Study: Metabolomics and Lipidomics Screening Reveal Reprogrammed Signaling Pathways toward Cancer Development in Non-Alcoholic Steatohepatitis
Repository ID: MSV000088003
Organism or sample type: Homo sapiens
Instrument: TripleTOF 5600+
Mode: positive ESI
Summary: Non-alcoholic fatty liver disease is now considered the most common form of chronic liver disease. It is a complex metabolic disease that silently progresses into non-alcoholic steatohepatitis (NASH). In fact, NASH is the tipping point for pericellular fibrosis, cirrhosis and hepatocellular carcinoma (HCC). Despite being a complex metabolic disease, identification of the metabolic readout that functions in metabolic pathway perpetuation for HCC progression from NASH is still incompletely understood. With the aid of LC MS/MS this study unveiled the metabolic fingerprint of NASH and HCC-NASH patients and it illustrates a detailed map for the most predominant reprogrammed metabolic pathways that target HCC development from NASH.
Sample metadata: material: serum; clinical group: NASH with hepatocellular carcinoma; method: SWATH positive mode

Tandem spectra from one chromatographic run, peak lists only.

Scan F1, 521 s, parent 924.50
264.9313 419
700.8996 167
900.5531 188
902.3577 646
903.3730 245
904.4702 999
905.4684 598
905.5607 151
906.5353 225
907.4685 336
909.5633 185
909.9045 213
910.8895 164
914.8889 300
915.2318 378
915.5595 283
915.9008 172
917.5540 180
919.5638 229
920.4543 157
921.4353 211
922.4498 212

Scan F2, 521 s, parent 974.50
264.9323 288
700.9014 196
914.8826 152
947.5836 154
951.2743 184
951.4777 999
951.9134 363
952.2452 306
952.4758 362
952.5898 286
952.9159 359
953.4941 184
955.3528 167
956.9135 241
957.5513 258
958.5498 188
961.5760 254
962.2678 160
967.0981 184
967.3603 239
969.5720 161
971.5753 148

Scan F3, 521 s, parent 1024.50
264.9346 262
490.9084 127
762.3297 124
915.5639 120
926.3655 116
935.5276 142
982.0939 115
989.2703 137
989.6047 172
1000.5629 121
1002.6039 181
1005.1011 126
1008.1031 121
1011.4905 164
1012.2902 181
1012.6412 117
1015.4118 999
1016.4000 641
1016.6321 174
1017.1389 117
1017.4028 148
1021.4183 140

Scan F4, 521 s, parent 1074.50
264.9365 95
864.4053 64
1050.4664 489
1050.9935 64
1051.4775 999
1052.4664 413
1053.0112 63
1053.3333 109
1053.4874 197
1054.3821 61
1054.6227 87
1055.6290 63
1057.6144 75
1058.4109 160
1059.4075 205
1060.3888 69
1061.3691 73
1061.6178 71
1063.5321 59
1067.9041 61
1072.4554 263
1074.4852 62

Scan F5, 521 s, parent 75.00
50.0168 25
53.0018 136
53.0382 79
54.0116 35
55.0560 89
56.0486 27
57.0547 159
58.0313 50
58.8704 43
59.0489 999
60.0452 108
60.0783 42
61.0383 425
65.0401 82
68.0544 39
69.0456 145
70.0422 50
70.0644 50
71.0659 30
72.0788 102

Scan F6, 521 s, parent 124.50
55.0557 83
58.0284 74
58.0662 919
59.0497 268
59.0731 212
65.0392 171
70.0653 148
71.0603 60
72.0818 170
73.0649 86
77.0394 131
79.0537 127
84.0452 105
84.0823 73
91.0542 112
93.0566 63
95.0463 86
103.0533 87
114.0634 77
115.0525 73
118.0871 999
121.0300 79

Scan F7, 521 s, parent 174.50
55.0538 198
77.0399 302
79.0531 325
91.0549 210
105.0687 222
106.0627 276
107.0500 186
115.0539 174
120.0808 228
121.0968 175
134.0584 999
135.0447 414
149.0216 572
151.0306 220
155.1040 228
157.0909 189
158.0902 184
159.0736 173
162.0545 924
162.1103 380
163.0449 318
170.0941 244

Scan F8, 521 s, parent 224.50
91.0529 213
93.0692 252
120.0806 890
121.0851 195
131.0474 398
133.0865 184
145.0998 205
149.0222 740
159.0662 344
165.0539 237
166.0849 310
167.0719 307
173.0814 181
195.1118 203
199.1072 210
205.1587 999
206.0512 210
211.1357 190
217.1079 309
217.1737 203
219.1760 273
220.1798 331

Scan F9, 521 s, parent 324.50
89.0604 584
120.0821 512
133.0873 940
177.1137 491
196.1002 167
221.1412 252
231.0608 174
248.9655 184
264.9385 194
276.9981 396
278.9969 155
288.1502 202
296.1881 209
301.1416 214
311.9699 763
312.9702 191
313.1562 377
313.9649 742
314.1308 683
315.1409 340
318.1984 999
318.7022 279

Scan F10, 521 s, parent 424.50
126.0113 243
149.0299 406
201.0461 305
206.0487 999
207.0431 248
208.0414 199
211.0040 562
221.0017 450
223.0752 746
226.9780 664
227.0490 354
228.0304 333
232.9868 533
239.0130 292
244.0060 213
384.0799 739
396.0434 417
397.0515 192
399.2600 237
414.2729 223
416.0641 355
421.2462 288

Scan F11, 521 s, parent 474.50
89.0581 201
133.0845 291
177.1125 162
221.0861 105
248.9596 614
264.9344 999
266.9311 191
341.0163 282
343.0152 106
422.0399 177
429.0899 180
445.1222 216
446.1157 117
453.2192 190
457.2676 275
458.9487 121
459.2812 171
460.2841 114
461.2989 158
463.1631 124
465.7751 155
466.0261 195

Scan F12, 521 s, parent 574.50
167.0255 202
177.0894 166
264.9329 249
277.0316 178
324.0604 381
396.0446 999
397.0490 256
543.2949 170
547.3348 247
555.0512 835
555.2342 178
556.0571 280
557.0485 272
560.3286 253
564.3587 595
565.2220 354
565.7193 209
567.3645 173
569.2379 200
571.2480 164
572.3607 469
572.8638 266
